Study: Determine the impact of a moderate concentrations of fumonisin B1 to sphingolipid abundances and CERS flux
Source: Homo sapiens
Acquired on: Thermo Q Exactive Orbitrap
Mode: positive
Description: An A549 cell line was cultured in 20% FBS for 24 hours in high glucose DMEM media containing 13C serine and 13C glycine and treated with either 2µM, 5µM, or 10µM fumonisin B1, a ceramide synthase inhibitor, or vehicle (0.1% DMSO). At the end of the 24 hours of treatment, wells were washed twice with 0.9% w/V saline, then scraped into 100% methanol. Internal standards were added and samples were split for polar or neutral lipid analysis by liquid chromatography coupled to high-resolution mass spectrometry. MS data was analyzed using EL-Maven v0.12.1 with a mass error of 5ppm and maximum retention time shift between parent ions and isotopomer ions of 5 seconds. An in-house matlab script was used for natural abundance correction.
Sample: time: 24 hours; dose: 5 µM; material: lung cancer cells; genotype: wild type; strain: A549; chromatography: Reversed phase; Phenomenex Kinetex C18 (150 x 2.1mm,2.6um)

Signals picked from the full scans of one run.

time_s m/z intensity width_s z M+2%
742 734.606 2.6e6 12 1 -
742 784.583 1.1e7 5 1 -
742 1347.884 2.9e6 5 1 42
743 663.454 4.2e8 5 1 11
743 762.601 1.9e8 6 1 13
743 680.480 7.7e7 5 1 12
743 1342.928 5.4e7 5 1 47
743 607.391 3.0e7 5 1 9
743 685.436 9.4e6 6 1 11
743 551.329 8.8e6 5 1 7
743 723.512 4.6e6 5 1 10
743 495.266 6.6e6 4 1 -
743 1425.049 2.8e6 5 1 45
743 2005.376 2.4e6 3 1 90
743 1325.901 2.1e6 4 1 39
743 439.203 2.0e6 5 1 -
744 1514.153 4.8e6 4 1 53
744 752.559 1.6e8 5 1 25
744 794.710 3.3e7 6 1 12
744 794.606 2.2e7 6 1 -
744 785.654 1.5e7 9 1 47
744 611.540 9.2e6 4 1 7
744 1504.112 8.4e6 4 1 74
744 820.622 6.1e6 9 1 15
744 888.648 6.0e6 6 1 17
744 721.507 2.5e6 6 1 -
745 772.622 4.2e7 7 1 12
745 774.541 9.1e6 5 1 9
746 838.632 2.2e7 10 1 14
746 581.600 1.2e7 5 1 7
746 599.611 6.7e6 4 1 10
747 1540.169 5.0e6 5 1 68
747 1451.065 2.0e6 5 1 47
747 796.621 2.4e7 6 1 14
747 770.571 1.5e7 5 1 76
747 788.334 6.5e6 4 1 6
747 629.551 3.2e6 5 1 -
747 1498.120 2.9e6 5 1 -
747 805.359 2.7e6 5 1 -
747 1276.355 2.0e6 9 1 -
748 1558.174 2.2e6 6 1 90
748 826.632 3.1e6 14 1 19
748 756.582 3.1e6 5 1 -
748 589.567 2.2e6 4 1 -
748 1550.210 2.2e6 5 1 -
749 788.617 6.1e8 7 1 14
749 746.570 1.2e8 6 1 56
749 1576.227 2.1e7 5 1 53
749 1534.180 1.1e7 5 1 97
749 1492.133 5.3e6 5 1 -
750 605.551 3.1e7 6 1 8
750 778.576 1.0e7 6 1 25
750 810.599 3.0e7 8 1 -
752 796.585 5.4e6 6 1 61
752 758.606 3.1e6 12 1 -
752 826.573 2.6e6 8 1 -
752 770.559 2.5e6 7 1 -
752 990.784 2.0e6 10 1 -
752 716.559 3.1e6 6 1 -
753 584.525 2.3e6 7 1 -
753 811.669 3.7e7 7 1 52
753 549.488 2.6e6 8 - -
754 822.638 4.8e6 6 1 -
754 776.618 4.4e6 7 1 14
754 772.586 1.5e7 7 1 -
754 833.651 2.6e6 9 1 59
755 631.566 2.7e6 7 1 15
755 814.633 1.0e8 7 1 14
755 760.622 4.3e6 7 1 13
756 836.615 1.0e7 8 1 -
757 960.290 1.1e7 5 1 6
757 977.317 8.9e6 5 1 8
757 864.649 8.2e6 14 1 18
758 803.665 5.8e6 6 1 83
758 754.575 1.6e7 6 1 23
759 773.654 3.2e6 6 1 32
761 799.670 1.4e7 7 1 58
761 704.560 4.3e6 5 1 27
761 831.687 3.9e6 11 1 -
761 782.652 2.6e6 5 1 72
762 804.591 1.9e6 5 1 28
763 802.680 2.3e6 8 - -
763 798.638 4.1e6 7 1 7
765 890.665 4.9e6 10 1 17
767 565.567 1.9e7 5 1 7
767 748.622 1.7e7 6 1 11
767 802.633 1.0e7 8 1 13
767 587.549 2.8e6 5 1 -
767 770.605 2.1e6 6 1 -
767 829.680 5.9e6 12 1 -
768 758.223 1.6e7 5 1 51
768 589.556 2.1e6 6 1 9
768 730.576 3.1e7 6 1 19
768 522.598 2.9e6 5 1 8
769 840.649 1.2e7 12 1 15
769 772.622 1.8e7 7 1 -
769 780.591 7.8e6 6 1 28
769 794.604 2.0e6 8 1 -
770 603.573 1.8e7 5 1 8
770 608.528 9.1e6 5 1 6
